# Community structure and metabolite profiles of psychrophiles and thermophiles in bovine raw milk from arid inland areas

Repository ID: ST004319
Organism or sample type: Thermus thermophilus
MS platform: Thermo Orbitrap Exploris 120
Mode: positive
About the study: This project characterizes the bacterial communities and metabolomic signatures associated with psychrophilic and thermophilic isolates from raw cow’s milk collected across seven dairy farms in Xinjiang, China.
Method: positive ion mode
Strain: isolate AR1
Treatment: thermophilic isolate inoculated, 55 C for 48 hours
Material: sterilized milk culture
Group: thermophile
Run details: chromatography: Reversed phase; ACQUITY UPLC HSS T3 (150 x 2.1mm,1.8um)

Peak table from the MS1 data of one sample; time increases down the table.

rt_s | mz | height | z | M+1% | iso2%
334 | 225.1490 | 3.4e5 | 1 | 15 | -
334 | 483.1959 | 1.1e5 | - | - | -
334 | 402.3221 | 1.0e5 | - | - | -
334 | 403.2941 | 1.0e5 | - | - | -
334 | 117.9597 | 7.0e4 | - | - | -
334 | 158.9921 | 4.0e4 | - | - | -
334 | 381.3120 | 3.9e4 | - | - | -
334 | 316.3409 | 1.0e5 | - | - | -
334 | 214.2534 | 9.4e4 | - | - | -
334 | 416.1558 | 5.5e4 | - | - | -
334 | 238.1078 | 5.3e4 | - | - | -
335 | 271.2274 | 1.8e5 | 1 | 21 | -
335 | 474.4061 | 1.3e5 | 1 | 27 | -
335 | 328.2488 | 1.3e5 | - | - | -
335 | 253.2167 | 7.9e4 | - | - | -
335 | 251.2010 | 6.6e4 | - | - | -
335 | 418.3172 | 6.0e4 | - | - | -
335 | 462.2173 | 5.3e4 | - | - | -
335 | 454.1120 | 5.1e4 | - | - | -
335 | 119.5280 | 4.2e4 | - | - | -
335 | 316.3027 | 1.1e5 | - | - | -
335 | 847.2990 | 8.6e4 | - | - | -
335 | 353.1730 | 5.7e4 | - | - | -
335 | 235.2061 | 4.8e4 | - | - | -
335 | 297.1679 | 3.2e5 | 1 | 19 | -
335 | 415.3215 | 5.2e4 | - | - | -
335 | 384.1296 | 5.0e4 | - | - | -
335 | 315.1233 | 4.4e4 | - | - | -
335 | 288.2541 | 4.2e4 | - | - | -
336 | 461.2139 | 2.3e5 | - | - | -
336 | 483.9765 | 1.8e5 | 1 | 26 | 47
336 | 503.9609 | 1.5e5 | 1 | 20 | -
336 | 481.9790 | 1.2e5 | - | - | -
336 | 269.2116 | 1.2e5 | - | - | -
336 | 275.1857 | 1.2e5 | - | - | -
336 | 172.1699 | 9.8e4 | - | - | -
336 | 505.9585 | 2.2e5 | 1 | 22 | 48
336 | 300.2902 | 1.6e5 | - | - | -
336 | 332.0958 | 3.7e4 | - | - | -
337 | 264.1939 | 1.9e5 | 1 | 16 | -
337 | 312.2903 | 8.0e4 | - | - | -
337 | 299.1837 | 5.0e4 | - | - | -
337 | 328.2855 | 3.9e4 | - | - | -
337 | 280.1891 | 6.0e4 | - | - | -
337 | 258.2069 | 5.5e4 | - | - | -
337 | 665.4616 | 4.1e4 | - | - | -
337 | 265.1053 | 1.3e5 | - | - | -
337 | 184.9858 | 3.6e5 | 1 | 12 | 13
337 | 271.1887 | 3.1e5 | 1 | 15 | -
337 | 242.2120 | 2.6e5 | 1 | 15 | -
337 | 343.2102 | 1.6e5 | - | - | -
337 | 338.2545 | 5.3e4 | - | - | -
337 | 366.2629 | 4.5e4 | - | - | -
337 | 225.1854 | 3.9e4 | - | - | -
338 | 360.3479 | 3.6e5 | 1 | 26 | -
338 | 113.0169 | 1.9e5 | - | - | -
338 | 144.9571 | 1.5e5 | - | - | -
338 | 112.5199 | 1.1e5 | - | - | -
338 | 344.2805 | 9.2e4 | - | - | -
338 | 306.2432 | 7.2e4 | - | - | -
338 | 321.2277 | 6.2e4 | - | - | -
338 | 725.5956 | 5.3e4 | - | - | -
338 | 394.2880 | 5.2e4 | - | - | -
338 | 517.9037 | 4.9e4 | - | - | -
338 | 684.6510 | 4.5e4 | - | - | -
338 | 760.2218 | 4.5e4 | - | - | -
338 | 363.3017 | 2.0e5 | - | - | -
338 | 277.1801 | 1.2e5 | - | - | -
338 | 249.2066 | 9.7e4 | - | - | -
338 | 132.5314 | 9.1e4 | - | - | -
338 | 165.9913 | 8.1e4 | - | - | -
338 | 262.1443 | 6.4e4 | - | - | -
338 | 351.2157 | 4.7e4 | - | - | -
338 | 171.1383 | 4.6e4 | - | - | -
338 | 286.2744 | 1.2e5 | - | - | -
338 | 282.2797 | 1.1e5 | - | - | -
338 | 311.2227 | 8.3e4 | - | - | -
338 | 120.0270 | 6.0e4 | - | - | -
338 | 275.2012 | 5.8e4 | - | - | -
338 | 141.9938 | 5.3e4 | - | - | -
338 | 317.2929 | 4.8e4 | - | - | -
338 | 241.1438 | 4.8e4 | - | - | -
339 | 571.2372 | 1.5e5 | 1 | 36 | -
339 | 228.2690 | 1.4e5 | - | - | -
339 | 262.2535 | 1.1e5 | - | - | -
339 | 108.0230 | 8.4e4 | - | - | -
339 | 393.6195 | 7.4e4 | - | - | -
339 | 175.9549 | 7.2e4 | - | - | -
339 | 315.6325 | 6.6e4 | - | - | -
339 | 224.1075 | 6.6e4 | - | - | -
339 | 385.8352 | 5.6e4 | - | - | -
339 | 746.5680 | 4.1e4 | - | - | -
339 | 103.9558 | 3.9e4 | - | - | -
339 | 184.1698 | 3.9e4 | - | - | -
339 | 222.1492 | 3.7e4 | - | - | -
339 | 116.9621 | 2.5e5 | - | - | -
339 | 360.3294 | 7.9e4 | - | - | -
339 | 488.4223 | 6.2e4 | - | - | -
339 | 166.9892 | 6.0e4 | - | - | -
339 | 195.1384 | 4.4e4 | - | - | -
339 | 566.2822 | 4.1e4 | - | - | -
339 | 195.9938 | 2.0e5 | - | - | -
339 | 158.9863 | 6.0e4 | - | - | -
339 | 161.9699 | 5.3e4 | - | - | -
339 | 394.0371 | 4.6e4 | - | - | -
339 | 524.3721 | 4.0e4 | - | - | -
339 | 167.1069 | 4.0e4 | - | - | -
339 | 162.9677 | 1.0e5 | - | - | -
339 | 256.3003 | 6.0e4 | - | - | -
340 | 186.9813 | 1.3e5 | - | - | -
340 | 687.4985 | 4.3e4 | - | - | -
340 | 460.2705 | 2.7e5 | 1 | 33 | -
340 | 432.2379 | 1.1e5 | 1 | 27 | -
340 | 254.2120 | 8.8e4 | - | - | -
340 | 266.1544 | 6.1e4 | - | - | -
340 | 408.2003 | 5.6e4 | - | - | -
340 | 679.2830 | 5.0e4 | - | - | -
340 | 276.1941 | 1.3e5 | - | - | -
340 | 453.1685 | 7.7e4 | - | - | -
340 | 134.9727 | 6.2e4 | - | - | -
340 | 143.9593 | 5.5e4 | - | - | -
340 | 237.1854 | 4.2e4 | - | - | -
340 | 341.1966 | 4.1e4 | - | - | -
341 | 199.0154 | 6.4e4 | - | - | -
341 | 412.4157 | 5.7e4 | - | - | -
341 | 114.0551 | 4.2e4 | - | - | -
341 | 279.1943 | 3.9e4 | - | - | -
341 | 319.2268 | 9.9e4 | - | - | -
341 | 100.5129 | 7.8e4 | - | - | -
341 | 306.2799 | 6.1e4 | - | - | -
341 | 208.1338 | 4.7e4 | - | - | -
341 | 333.1472 | 3.9e4 | - | - | -
341 | 316.3529 | 1.9e5 | - | - | -
341 | 357.2178 | 8.5e4 | - | - | -
341 | 761.5882 | 7.4e4 | - | - | -
341 | 307.1891 | 6.4e4 | - | - | -
341 | 207.1379 | 6.0e4 | - | - | -
341 | 752.5086 | 5.3e4 | - | - | -
341 | 871.5729 | 4.5e4 | - | - | -
341 | 384.3116 | 2.0e5 | 2 | 58 | -
341 | 267.1960 | 1.1e5 | - | - | -
341 | 298.2745 | 5.7e4 | - | - | -
341 | 867.6303 | 3.9e4 | - | - | -
341 | 104.1071 | 3.9e4 | - | - | -
341 | 225.1487 | 3.7e4 | - | - | -
342 | 412.3066 | 3.8e5 | 2 | 50 | -
342 | 978.7689 | 1.1e5 | 1 | 52 | -
342 | 140.9860 | 9.0e4 | - | - | -
342 | 343.3326 | 8.3e4 | - | - | -
342 | 323.7441 | 6.6e4 | - | - | -
342 | 473.3189 | 5.9e4 | - | - | -
342 | 255.1596 | 5.3e4 | - | - | -
342 | 767.6159 | 5.2e4 | - | - | -
342 | 556.4421 | 4.9e4 | - | - | -
342 | 129.1024 | 4.6e4 | - | - | -
342 | 275.1627 | 4.6e4 | - | - | -
342 | 240.1387 | 4.6e4 | - | - | -
342 | 184.1698 | 4.6e4 | - | - | -
342 | 158.9921 | 4.2e4 | - | - | -
342 | 427.3575 | 3.7e4 | - | - | -
342 | 269.1748 | 3.7e4 | - | - | -
342 | 382.3297 | 1.8e5 | 1 | 34 | -
342 | 130.5218 | 1.6e5 | - | - | -
342 | 376.3425 | 1.4e5 | - | - | -
342 | 277.2168 | 1.2e5 | - | - | -
342 | 465.7059 | 6.8e4 | - | - | -
342 | 315.1961 | 4.6e4 | - | - | -
342 | 475.3460 | 4.2e4 | - | - | -
342 | 234.0918 | 4.0e4 | - | - | -
342 | 814.6386 | 3.9e4 | - | - | -
342 | 135.0807 | 3.9e4 | - | - | -
342 | 434.3200 | 3.1e5 | 2 | 60 | -
342 | 286.3110 | 1.8e5 | 1 | 22 | -
342 | 115.9642 | 1.2e5 | - | - | -
342 | 315.3097 | 1.1e5 | - | - | -
342 | 330.2643 | 6.8e4 | - | - | -
342 | 465.2069 | 5.5e4 | - | - | -
342 | 124.0897 | 4.8e4 | - | - | -
342 | 376.0383 | 4.6e4 | - | - | -
342 | 393.9528 | 4.0e4 | - | - | -
342 | 801.6203 | 3.8e4 | - | - | -
342 | 109.1014 | 3.8e4 | - | - | -
342 | 408.3538 | 3.8e4 | - | - | -
342 | 526.4321 | 3.7e4 | - | - | -
343 | 399.3266 | 2.5e5 | 1 | 30 | -
343 | 242.2847 | 1.2e5 | - | - | -
343 | 323.2422 | 1.0e5 | - | - | -
343 | 253.1803 | 7.1e4 | - | - | -
343 | 140.9960 | 6.3e4 | - | - | -
343 | 365.1732 | 6.2e4 | - | - | -
343 | 395.1836 | 5.2e4 | - | - | -
343 | 302.2698 | 4.9e4 | - | - | -
343 | 214.1806 | 4.2e4 | - | - | -
343 | 119.0898 | 4.1e4 | - | - | -
343 | 417.3372 | 3.7e5 | 1 | 30 | -
343 | 895.4676 | 9.3e4 | - | - | -
343 | 359.2412 | 5.7e4 | - | - | -
343 | 263.1628 | 5.4e4 | - | - | -
343 | 890.5113 | 4.9e4 | - | - | -
343 | 150.0269 | 4.7e4 | - | - | -
